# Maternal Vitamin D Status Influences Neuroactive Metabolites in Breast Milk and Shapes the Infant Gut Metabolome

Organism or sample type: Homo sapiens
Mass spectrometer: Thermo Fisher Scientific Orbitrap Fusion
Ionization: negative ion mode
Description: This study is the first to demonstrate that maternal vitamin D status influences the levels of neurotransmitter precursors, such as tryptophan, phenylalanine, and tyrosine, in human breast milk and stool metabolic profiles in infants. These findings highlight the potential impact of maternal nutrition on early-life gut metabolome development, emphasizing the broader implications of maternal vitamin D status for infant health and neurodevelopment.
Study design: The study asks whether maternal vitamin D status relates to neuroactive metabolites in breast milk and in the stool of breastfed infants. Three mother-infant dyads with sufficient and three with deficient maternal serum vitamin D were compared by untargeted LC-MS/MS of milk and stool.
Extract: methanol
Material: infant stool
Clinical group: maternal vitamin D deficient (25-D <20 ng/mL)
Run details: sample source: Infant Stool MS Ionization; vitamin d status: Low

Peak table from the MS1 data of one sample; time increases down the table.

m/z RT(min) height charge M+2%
148.919 14.19 1.8e4 - -
191.929 14.19 1.5e4 - -
231.932 14.20 6.3e4 - -
203.937 14.20 4.9e4 - -
321.872 14.20 2.3e4 - -
180.900 14.20 2.0e4 - -
316.870 14.20 1.6e4 - -
362.875 14.21 1.7e4 - -
207.931 14.22 1.1e5 - -
144.067 14.24 6.6e4 - -
117.019 14.24 5.9e4 - -
147.045 14.24 3.3e4 1 -
309.978 14.24 3.2e4 1 -
272.024 14.25 9.0e4 1 5
255.135 14.25 1.5e4 - -
255.114 14.27 2.3e4 1 -
231.124 14.27 2.1e4 - -
143.035 14.27 1.5e4 - -
317.114 14.28 1.1e5 1 -
112.986 14.28 6.4e4 - -
174.956 14.28 6.1e4 - -
146.923 14.28 1.9e4 - -
273.125 14.29 4.2e4 1 -
489.151 14.29 3.2e4 1 -
359.124 14.30 1.9e4 1 -
285.098 14.31 1.5e4 - -
144.067 14.32 6.7e4 - -
145.051 14.32 4.5e4 - -
245.093 14.33 6.6e4 1 -
207.030 14.33 1.7e4 - -
121.029 14.34 3.6e4 - -
145.051 14.34 5.0e4 - -
117.929 14.34 4.4e4 - -
127.076 14.37 2.5e4 - -
361.223 14.38 4.8e4 - -
288.127 14.38 2.3e4 - -
158.061 14.39 2.0e4 - -
348.989 14.41 6.7e4 - -
174.956 14.41 5.8e4 - -
303.991 14.41 1.6e4 - -
272.054 14.42 3.1e4 1 -
146.923 14.42 1.5e4 - -
144.067 14.45 6.0e4 - -
117.019 14.45 5.6e4 1 -
103.040 14.45 4.0e4 - -
207.931 14.48 1.1e5 1 -
103.040 14.49 4.2e4 - -
275.114 14.49 2.5e4 1 -
117.019 14.50 5.4e4 1 -
244.028 14.50 3.4e4 1 -
145.051 14.51 4.1e4 - -
143.071 14.52 1.8e4 - -
507.162 14.53 6.4e4 1 5
449.203 14.53 6.0e4 1 -
187.098 14.53 4.5e4 - -
117.019 14.56 5.6e4 - -
209.082 14.56 4.0e4 - -
245.139 14.57 5.7e4 - -
469.281 14.57 2.9e4 1 -
174.956 14.58 6.5e4 - -
368.190 14.58 1.5e4 1 -
289.166 14.59 1.6e4 1 -
273.125 14.59 1.6e4 1 -
487.285 14.60 3.7e4 - -
317.114 14.61 4.7e4 1 -
185.082 14.61 3.7e4 1 -
112.986 14.62 7.0e4 - -
207.931 14.63 1.1e5 - -
117.019 14.63 6.0e4 - -
145.051 14.63 4.7e4 - -
144.067 14.64 6.6e4 - -
202.072 14.64 1.6e4 - -
117.929 14.67 4.5e4 - -
420.841 14.67 1.6e4 - -
117.019 14.67 5.7e4 - -
360.185 14.67 3.3e4 - -
184.984 14.68 2.7e4 - -
159.066 14.68 2.2e4 - -
117.929 14.70 4.8e4 - -
207.931 14.71 1.1e5 - -
129.056 14.71 9.9e4 - -
332.020 14.72 2.9e4 - -
117.019 14.73 6.1e4 - -
485.276 14.73 1.7e4 - -
309.963 14.74 1.7e4 - -
129.056 14.76 1.2e5 - -
144.067 14.76 6.7e4 - -
202.071 14.77 1.5e4 - -
174.956 14.78 6.9e4 - -
469.226 14.78 1.9e4 - -
117.019 14.81 5.6e4 - -
207.931 14.82 9.7e4 1 -
253.145 14.82 2.1e4 - -
315.135 14.83 1.6e4 - -
145.051 14.84 5.0e4 - -
273.171 14.84 1.6e4 - -
146.923 14.85 2.0e4 - -
229.108 14.86 2.7e4 1 -
202.071 14.86 1.6e4 - -
263.023 14.87 3.2e4 - -
299.104 14.87 1.8e4 - -
285.098 14.87 1.5e4 - -
195.139 14.88 3.8e4 1 -
207.931 14.91 1.0e5 - -
243.087 14.91 4.6e4 1 -
171.045 14.91 1.9e4 - -
144.067 14.92 6.7e4 - -
144.045 14.92 7.4e4 - -
218.986 14.92 2.0e4 - -
331.130 14.94 7.5e4 1 -
362.956 14.94 1.5e4 - -
117.929 14.95 4.3e4 - -
553.259 14.95 1.9e4 - -
144.045 14.97 1.0e5 - -
193.051 14.97 1.9e4 - -
317.114 14.97 4.9e4 1 -
145.051 14.97 4.6e4 - -
221.082 14.97 1.7e4 - -
313.119 14.98 7.5e4 1 -
207.931 14.99 9.7e4 1 -
539.250 14.99 1.6e4 1 -
144.067 15.00 6.3e4 - -
161.046 15.00 2.2e4 - -
112.986 15.01 6.9e4 - -
513.300 15.01 1.9e4 - -
225.113 15.03 1.6e4 - -
201.113 15.04 4.9e4 - -
207.931 15.05 9.4e4 - -
117.929 15.05 4.7e4 - -
144.067 15.06 7.0e4 - -
483.260 15.07 3.4e4 1 -
437.254 15.07 1.5e4 1 -
207.931 15.10 1.0e5 1 -
174.956 15.10 6.8e4 - -
227.092 15.10 6.3e4 1 -
243.124 15.11 2.2e4 1 -
245.139 15.12 2.3e4 1 -
286.039 15.13 4.9e4 - -
507.260 15.14 6.8e4 1 6
179.035 15.15 2.3e4 - -
362.956 15.15 1.5e4 - -
144.067 15.16 6.7e4 - -
207.931 15.18 9.3e4 - -
237.113 15.18 2.8e4 1 -
271.155 15.18 1.5e4 - -
117.019 15.18 6.0e4 - -
202.072 15.18 1.6e4 - -
331.130 15.20 2.4e4 - -
362.955 15.20 1.7e4 - -
145.931 15.21 1.1e5 - -
255.114 15.21 8.0e4 1 -
199.098 15.21 3.0e4 - -
299.104 15.21 1.6e4 - -
145.051 15.22 4.5e4 - -
290.143 15.22 3.4e4 - -
345.145 15.23 1.7e4 - -
151.040 15.24 2.4e4 - -
117.019 15.25 5.6e4 - -
144.067 15.26 6.6e4 - -
117.929 15.26 4.2e4 - -
121.029 15.27 3.3e4 - -
491.167 15.28 5.1e4 1 -
202.071 15.29 1.7e4 - -
145.051 15.31 4.4e4 - -
317.114 15.33 3.5e4 - -
569.202 15.34 1.6e4 - -
459.252 15.34 3.2e4 1 34
491.263 15.35 3.4e4 1 -
207.931 15.36 8.6e4 - -
313.119 15.36 5.1e4 1 -
541.211 15.37 1.5e4 1 -
117.019 15.37 5.5e4 1 -
568.197 15.37 4.5e4 - -
495.296 15.38 2.9e4 1 -
362.955 15.39 1.7e4 - -
244.999 15.40 3.6e4 - -
202.071 15.42 2.0e4 - -
362.983 15.42 1.6e4 - -
223.028 15.44 1.6e4 - -
117.019 15.45 5.9e4 - -
477.234 15.45 1.7e4 - -
117.929 15.47 4.0e4 - -
467.265 15.49 7.4e4 1 -
144.067 15.52 6.8e4 - -
117.019 15.53 6.1e4 - -
533.323 15.53 3.0e4 1 -
489.151 15.53 1.7e4 1 -
137.001 15.54 1.6e4 - -
145.051 15.56 4.6e4 - -
117.929 15.56 4.3e4 - -
273.171 15.56 8.3e4 1 -
431.138 15.56 3.1e4 - -
419.244 15.56 1.9e4 1 -
207.931 15.57 8.2e4 - -
362.956 15.57 1.7e4 - -
285.083 15.59 6.5e4 1 7
505.244 15.59 6.2e4 1 -
239.078 15.59 2.8e4 - -
202.116 15.60 3.9e4 1 -
509.312 15.60 1.6e4 - -
362.956 15.61 1.5e4 - -
117.019 15.65 6.0e4 - -
466.115 15.69 1.9e4 1 -
249.150 15.69 1.6e4 - -
362.956 15.70 1.7e4 - -
138.020 15.71 2.2e4 - -
174.956 15.72 6.6e4 - -
112.986 15.73 7.6e4 - -
146.939 15.73 5.0e4 - -
497.312 15.74 3.2e4 - -
362.984 15.75 1.8e4 - -
159.066 15.76 2.2e4 - -
202.071 15.76 1.6e4 - -
117.929 15.78 4.2e4 - -
590.334 15.79 1.8e4 - -
145.051 15.80 4.7e4 - -
465.249 15.80 2.7e4 1 -
362.982 15.81 1.7e4 - -
174.956 15.82 7.1e4 - -
488.240 15.82 5.8e4 - -
589.331 15.82 4.6e4 - -
283.155 15.82 1.6e4 - -
144.067 15.84 6.5e4 - -
316.159 15.84 2.1e4 - -
117.019 15.85 5.9e4 1 -
421.259 15.86 5.2e4 1 -
362.956 15.86 1.9e4 - -
530.189 15.86 1.6e4 1 -
323.074 15.88 1.6e4 - -
467.265 15.89 6.7e4 1 -
118.992 15.89 1.8e4 - -
480.297 15.90 1.7e4 - -
297.124 15.91 9.4e4 1 -
315.135 15.91 5.0e4 1 -
253.135 15.92 6.4e4 1 -
145.051 15.92 4.4e4 - -
285.124 15.92 1.6e4 - -
596.328 15.92 1.6e4 1 -
534.307 15.92 2.3e4 - -
362.983 15.95 2.1e4 - -
546.274 15.98 2.2e4 - -
362.956 15.98 1.9e4 - -
459.252 16.01 1.9e4 1 -
145.051 16.02 4.4e4 - -
491.263 16.02 2.1e4 1 -
568.197 16.02 2.2e4 1 -
144.067 16.05 6.8e4 - -
190.928 16.07 8.5e4 - -
213.113 16.07 2.4e4 1 -
146.072 16.08 2.4e4 - -
331.970 16.10 3.5e4 - -
121.029 16.10 3.2e4 - -
518.295 16.10 1.6e4 1 -
145.051 16.11 4.6e4 - -
112.986 16.12 8.0e4 - -
401.078 16.13 2.5e4 - -
362.956 16.14 2.1e4 - -
566.315 16.15 2.0e4 - -
362.982 16.15 2.0e4 - -
461.185 16.15 2.0e4 - -
546.290 16.16 4.0e4 - -
350.032 16.17 1.6e4 - -
145.051 16.18 4.9e4 1 -
117.019 16.19 6.8e4 - -
507.260 16.19 5.8e4 1 -
514.194 16.20 3.1e4 - -
112.986 16.21 8.0e4 - -
535.339 16.21 3.0e4 1 -
297.124 16.21 7.7e4 1 -
315.135 16.21 3.9e4 - -
516.210 16.21 3.1e4 - -
451.270 16.22 2.5e4 1 -
117.019 16.23 5.8e4 - -
253.135 16.23 4.1e4 1 -
241.051 16.24 1.9e4 - -
362.983 16.25 2.2e4 - -
192.929 16.27 2.6e4 - -
146.923 16.27 2.0e4 - -
362.956 16.28 2.1e4 - -
623.343 16.30 1.7e4 1 -
313.119 16.31 6.1e4 1 -
211.098 16.33 2.1e4 - -
362.980 16.33 1.7e4 - -
569.333 16.33 1.6e4 - -
117.929 16.34 3.9e4 - -
553.338 16.34 1.8e4 1 -
342.174 16.35 4.4e4 - -
497.312 16.35 1.7e4 1 -
202.071 16.36 1.5e4 - -
145.051 16.38 4.6e4 - -
567.317 16.38 1.6e4 1 -
174.956 16.39 6.4e4 - -
464.183 16.40 4.5e4 1 -
144.067 16.41 6.9e4 - -
117.019 16.41 6.1e4 1 -
407.280 16.43 1.8e4 - -
112.986 16.44 7.5e4 - -
174.956 16.44 6.6e4 - -
202.071 16.45 1.5e4 - -
479.301 16.45 1.8e4 - -
144.067 16.46 6.4e4 - -
513.343 16.46 2.3e4 1 -
117.019 16.47 5.9e4 - -
324.033 16.48 2.8e4 - -
146.923 16.50 2.0e4 - -
112.986 16.51 7.7e4 - -
162.982 16.52 4.5e4 - -
448.073 16.52 2.8e4 - -
529.284 16.52 1.6e4 - -
366.174 16.53 3.4e4 - -
362.958 16.53 1.9e4 - -
565.301 16.53 1.6e4 1 -
318.174 16.54 3.2e4 1 -
290.028 16.55 1.6e4 - -
174.956 16.56 6.8e4 - -
362.955 16.56 2.3e4 - -
471.242 16.57 9.9e4 - -
144.067 16.57 6.3e4 - -
145.051 16.57 4.6e4 - -
242.176 16.57 4.3e4 1 -
613.359 16.57 4.1e4 1 9
343.996 16.57 2.8e4 - -
424.278 16.58 2.0e4 - -
328.249 16.58 1.1e5 1 -
467.265 16.59 5.2e4 1 -
536.323 16.59 3.7e4 - -
461.185 16.59 2.1e4 - -
362.291 16.59 1.9e4 - -
144.067 16.60 6.4e4 - -
112.986 16.61 8.1e4 - -
202.071 16.61 1.5e4 - -
353.031 16.61 2.2e4 - -
313.119 16.63 3.4e4 1 -
253.145 16.63 1.6e4 - -
509.276 16.64 1.0e5 1 6
341.999 16.64 8.3e4 - -
144.067 16.64 6.7e4 - -
117.929 16.64 3.7e4 - -
472.245 16.64 2.7e4 - -
459.104 16.64 2.3e4 - -
121.029 16.65 3.0e4 - -
117.019 16.65 5.6e4 - -
362.959 16.65 1.6e4 - -
184.984 16.67 2.6e4 - -
279.614 16.68 3.0e4 - -
362.955 16.68 2.4e4 - -
493.317 16.70 2.4e4 1 -
144.067 16.71 6.8e4 - -
117.019 16.74 5.7e4 - -
551.323 16.74 6.8e4 - -
567.317 16.74 2.6e4 1 -
145.051 16.76 4.7e4 - -
640.333 16.77 8.2e4 1 -
117.019 16.77 5.7e4 - -
552.326 16.77 2.4e4 - -
403.249 16.77 2.3e4 1 -
458.101 16.78 1.1e5 - -
449.254 16.78 2.9e4 1 -
470.127 16.78 2.2e4 - -
362.983 16.78 2.3e4 - -
217.042 16.80 2.4e4 - -
488.359 16.80 2.1e4 - -
306.023 16.81 4.7e4 - -
624.360 16.81 3.2e4 1 14
295.994 16.81 2.0e4 - -
439.177 16.81 1.7e4 - -
469.133 16.83 6.4e4 1 -
583.312 16.83 3.5e4 - -
353.031 16.83 2.3e4 - -
261.026 16.84 2.0e4 - -
362.956 16.84 2.1e4 - -
401.078 16.85 2.4e4 1 -
481.317 16.86 6.7e4 1 6
342.174 16.86 5.3e4 - -
402.010 16.86 2.9e4 - -
362.983 16.86 2.3e4 - -
460.098 16.87 4.3e4 1 -
117.929 16.87 4.0e4 - -
466.135 16.87 2.6e4 - -
584.232 16.87 2.2e4 1 -
453.286 16.88 1.1e5 1 7
443.197 16.88 2.8e4 1 -
227.129 16.88 2.5e4 - -
450.070 16.88 1.8e4 - -
520.328 16.90 3.0e4 1 -
362.955 16.90 2.0e4 - -
553.338 16.91 5.9e4 1 -
194.989 16.91 2.3e4 - -
402.236 16.91 1.5e4 - -
513.343 16.92 5.4e4 1 -
488.240 16.93 7.3e4 - -
117.019 16.93 5.8e4 - -
401.233 16.94 6.4e4 - -
447.239 16.94 2.5e4 1 -
362.956 16.97 2.4e4 - -
112.986 17.01 8.3e4 - -
550.321 17.01 7.2e4 - -
530.279 17.01 1.6e4 1 -
174.956 17.03 7.0e4 - -
288.619 17.05 2.8e4 - -
